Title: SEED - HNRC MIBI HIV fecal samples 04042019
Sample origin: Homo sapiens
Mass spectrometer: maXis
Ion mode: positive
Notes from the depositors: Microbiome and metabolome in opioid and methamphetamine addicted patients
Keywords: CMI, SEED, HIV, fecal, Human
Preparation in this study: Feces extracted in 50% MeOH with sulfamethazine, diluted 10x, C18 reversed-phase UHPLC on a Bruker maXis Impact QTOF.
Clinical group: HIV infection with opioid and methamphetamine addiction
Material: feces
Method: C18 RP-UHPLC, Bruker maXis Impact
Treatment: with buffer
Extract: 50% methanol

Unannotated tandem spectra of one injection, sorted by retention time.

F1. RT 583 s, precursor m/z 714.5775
(76.040 40)
(121.104 41)
(135.118 99)
(147.119 73)
(149.133 60)
(158.085 77)
(161.134 55)
(163.151 65)
(175.151 59)
(177.127 57)
(201.166 54)
(213.166 50)
(215.183 52)
(229.199 39)
(231.178 43)
(241.199 49)
(252.162 45)
(257.195 48)
(265.258 60)
(266.179 42)
(283.269 41)
(299.262 56)
(306.210 41)
(321.262 71)
(323.280 323)
(324.281 97)
(337.258 38)
(339.273 200)
(340.281 82)
(341.290 427)
(342.295 91)
(414.308 481)
(415.310 163)
(416.322 999)
(417.326 206)
(418.324 50)

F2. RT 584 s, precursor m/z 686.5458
(121.104 39)
(135.118 72)
(147.120 56)
(158.085 124)
(159.119 39)
(161.136 88)
(175.148 36)
(177.129 51)
(199.153 39)
(201.167 59)
(203.148 49)
(211.151 149)
(212.133 40)
(213.166 45)
(215.183 120)
(216.187 38)
(217.162 33)
(227.182 36)
(229.163 110)
(231.178 37)
(238.149 39)
(243.218 42)
(252.163 60)
(257.194 40)
(278.180 41)
(304.197 74)
(305.199 37)
(311.277 44)
(318.211 61)
(321.263 177)
(322.264 66)
(339.275 355)
(340.276 72)
(414.308 999)
(415.310 349)
(416.309 49)

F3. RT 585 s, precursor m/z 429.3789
(81.073 46)
(95.087 63)
(109.101 72)
(123.118 43)
(135.084 39)
(137.099 59)
(149.098 129)
(163.115 282)
(164.118 49)
(165.067 40)
(165.093 999)
(166.097 151)
(175.114 104)
(176.117 35)
(177.093 247)
(177.131 100)
(178.098 33)
(179.103 35)
(187.114 66)
(189.126 36)
(191.110 191)
(192.114 46)
(201.131 61)
(201.167 38)
(205.124 119)
(206.129 52)
(219.144 113)
(229.162 35)
(229.193 39)
(233.161 50)
(247.178 51)
(317.260 39)
(339.274 38)
(373.319 32)
(427.316 71)
(429.375 223)

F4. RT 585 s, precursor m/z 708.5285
(142.940 30)
(161.134 20)
(163.037 18)
(171.119 15)
(177.115 15)
(184.892 22)
(229.162 17)
(233.200 19)
(259.212 18)
(264.853 18)
(321.267 25)
(339.272 27)
(412.287 16)
(414.307 141)
(427.326 22)
(429.351 35)
(454.299 50)
(633.485 29)
(690.547 15)
(691.522 21)
(705.507 17)
(706.468 15)
(708.528 999)

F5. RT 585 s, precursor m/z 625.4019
(393.977 39)
(477.996 49)
(540.016 114)
(558.024 46)
(622.038 999)
(623.041 278)
(625.402 273)

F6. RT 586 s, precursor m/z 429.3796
(80.948 40)
(95.086 32)
(121.103 33)
(135.122 32)
(137.095 52)
(139.080 92)
(147.118 39)
(149.099 116)
(151.078 53)
(159.121 39)
(163.115 116)
(165.093 999)
(166.096 128)
(173.098 66)
(173.133 54)
(175.114 78)
(177.092 202)
(177.129 47)
(187.113 44)
(189.091 36)
(191.110 185)
(201.131 48)
(205.126 138)
(206.135 33)
(219.140 59)
(229.162 41)
(233.156 52)
(275.204 68)
(321.262 31)
(427.309 87)

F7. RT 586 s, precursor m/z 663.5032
(128.033 27)
(133.089 11)
(334.240 20)
(403.263 13)
(421.275 98)
(422.281 27)
(429.338 18)
(435.293 20)
(530.464 7)
(558.460 15)
(559.464 8)
(576.470 122)
(577.474 49)
(578.480 7)
(601.504 9)
(645.489 29)
(646.498 11)
(661.484 6)
(663.503 999)

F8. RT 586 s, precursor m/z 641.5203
(83.087 57)
(97.103 66)
(106.052 325)
(116.037 65)
(121.103 53)
(123.119 89)
(135.119 67)
(145.063 852)
(149.135 71)
(163.072 197)
(163.152 58)
(219.214 245)
(220.218 64)
(233.227 80)
(237.225 652)
(238.227 108)
(266.251 732)
(267.256 169)
(280.269 204)
(284.263 162)
(294.247 999)
(295.252 174)
(308.264 308)
(309.264 75)
(312.258 374)
(313.261 65)
(326.275 71)
(330.268 61)
(381.281 523)
(382.287 150)
(395.296 66)
(396.299 75)
(399.291 321)
(400.292 103)
(413.312 109)
(623.510 83)

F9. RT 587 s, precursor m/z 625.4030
(393.979 32)
(476.003 36)
(477.998 53)
(540.015 117)
(558.026 49)
(622.039 999)
(623.041 261)
(625.403 290)

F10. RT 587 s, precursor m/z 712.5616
(135.119 41)
(147.119 45)
(149.134 43)
(158.084 76)
(161.135 48)
(201.167 52)
(203.146 40)
(211.152 61)
(215.183 110)
(225.167 30)
(229.162 83)
(229.197 38)
(243.178 38)
(257.194 32)
(278.179 39)
(292.195 35)
(304.195 51)
(318.211 35)
(321.263 163)
(322.266 41)
(339.274 338)
(340.277 85)
(414.307 999)
(415.310 295)
(416.313 44)

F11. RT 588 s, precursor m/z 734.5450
(436.293 7)
(454.300 32)
(455.304 10)
(659.510 29)
(660.515 9)
(716.534 16)
(717.538 11)
(734.544 999)

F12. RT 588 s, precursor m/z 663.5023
(89.058 6)
(128.033 25)
(165.094 6)
(334.244 11)
(348.259 8)
(359.271 6)
(403.265 15)
(404.275 5)
(417.274 10)
(421.273 88)
(422.277 18)
(429.338 13)
(435.290 29)
(436.290 7)
(530.464 8)
(558.461 18)
(559.456 5)
(576.471 129)
(577.471 42)
(578.476 7)
(601.501 6)
(628.444 8)
(645.490 38)
(646.497 18)
(647.491 10)
(661.478 7)
(663.502 999)
